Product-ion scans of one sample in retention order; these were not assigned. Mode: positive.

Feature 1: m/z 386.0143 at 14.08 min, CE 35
337.913	10
338.955	15
349.999	59
353.084	65
354.889	41
367.728	52
370.007	12
370.997	100

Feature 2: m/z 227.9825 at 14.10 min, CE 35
116.154	4
166.031	4
184.030	6
186.883	100
193.107	7
205.137	5
210.086	13
211.090	9
212.174	5

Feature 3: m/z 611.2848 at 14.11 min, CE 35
195.097	11
236.093	6
366.178	12
369.200	9
397.210	43
398.251	100
399.209	16
436.233	8
437.250	14
448.180	42
449.197	100
450.286	21
578.215	29
579.335	10

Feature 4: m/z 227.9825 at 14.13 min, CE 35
95.115	5
165.057	8
166.129	4
183.940	4
186.996	100
204.963	5
210.148	13
211.191	5

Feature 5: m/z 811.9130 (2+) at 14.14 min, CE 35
666.236	12
680.252	43
681.018	16
722.812	8
736.442	16
737.055	100
738.017	12
788.266	13
789.165	10
793.690	7
802.292	7
1164.638	9
1165.583	17
1166.588	6

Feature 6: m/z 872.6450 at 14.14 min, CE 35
704.109	100
720.412	29
734.313	71
746.753	49
799.514	94
813.486	44
822.826	56
845.863	53
854.718	81
862.169	17

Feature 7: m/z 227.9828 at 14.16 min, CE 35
171.041	5
186.928	100
209.167	6
210.143	18
211.099	8

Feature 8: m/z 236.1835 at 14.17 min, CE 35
151.076	11
166.124	100

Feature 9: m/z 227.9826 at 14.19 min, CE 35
102.113	6
165.129	6
187.000	100
191.226	6
205.015	7
209.091	12
210.122	15
211.089	6
212.133	4

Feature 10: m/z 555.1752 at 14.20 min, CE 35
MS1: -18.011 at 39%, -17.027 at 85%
356.135	14
370.906	61
371.932	100
458.126	20
461.380	11
508.755	25
513.849	9
519.796	27
536.741	19
537.551	10
539.774	14
540.872	16
542.586	10
548.740	15

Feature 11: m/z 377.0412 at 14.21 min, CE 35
307.975	32
308.993	100

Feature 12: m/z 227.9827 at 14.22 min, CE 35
183.984	6
186.895	100
209.201	5
210.121	18
211.124	4

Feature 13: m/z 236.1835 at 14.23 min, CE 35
151.162	10
166.155	100

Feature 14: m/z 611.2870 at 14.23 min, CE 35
195.129	12
236.165	6
365.262	9
366.333	12
369.224	10
397.270	41
398.277	99
399.240	21
437.172	14
448.208	46
449.216	100
450.246	19
578.307	32
579.377	10

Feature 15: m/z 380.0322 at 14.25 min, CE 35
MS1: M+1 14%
310.042	4
311.130	16
311.964	100

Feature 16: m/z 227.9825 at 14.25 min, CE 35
88.064	8
102.103	9
128.122	4
165.170	8
172.219	5
187.031	100
189.947	4
205.099	6
210.220	13
211.082	8
212.215	6

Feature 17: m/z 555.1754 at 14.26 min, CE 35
356.138	23
370.912	34
371.947	100
508.268	15
509.162	13
519.573	25
531.990	14
534.886	15
535.831	27
536.855	39
537.774	22
539.679	21
542.962	18
548.552	15

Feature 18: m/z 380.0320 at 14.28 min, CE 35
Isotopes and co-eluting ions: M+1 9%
311.932	100

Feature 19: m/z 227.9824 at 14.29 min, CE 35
186.983	100
191.233	6
199.974	7
204.943	4
209.154	8
210.243	9

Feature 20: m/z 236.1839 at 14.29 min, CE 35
86.121	34
151.090	9
166.101	100

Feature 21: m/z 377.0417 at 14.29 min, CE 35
307.981	32
309.004	100

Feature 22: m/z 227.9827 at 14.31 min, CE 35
86.064	4
171.171	4
187.017	100
205.014	8
210.205	11

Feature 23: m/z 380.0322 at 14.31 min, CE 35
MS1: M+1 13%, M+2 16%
311.898	100

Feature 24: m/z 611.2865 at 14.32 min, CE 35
195.002	13
365.225	7
366.246	9
369.306	7
397.305	52
398.222	95
399.305	22
436.262	10
437.171	15
448.170	44
449.221	100
450.174	27
578.275	31
579.312	12

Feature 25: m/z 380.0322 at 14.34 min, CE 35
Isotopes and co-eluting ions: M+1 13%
310.071	7
311.225	32
311.992	100

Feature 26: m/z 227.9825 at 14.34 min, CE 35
88.054	5
97.065	5
172.085	5
186.936	100
205.001	5
210.183	10

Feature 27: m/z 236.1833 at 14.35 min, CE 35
151.124	9
166.122	100

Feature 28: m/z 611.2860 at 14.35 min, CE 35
195.166	12
366.180	15
368.266	6
369.226	11
397.246	39
398.206	89
399.182	20
436.246	7
437.157	14
448.201	46
449.190	100
450.224	19
578.327	26
579.325	10

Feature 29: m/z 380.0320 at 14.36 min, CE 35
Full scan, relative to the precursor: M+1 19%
311.932	100

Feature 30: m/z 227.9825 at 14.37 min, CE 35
186.956	100
204.925	6
210.205	9

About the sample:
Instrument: LTQ-FT (Thermo Fisher Scientific)
Run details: blank or medium control
Data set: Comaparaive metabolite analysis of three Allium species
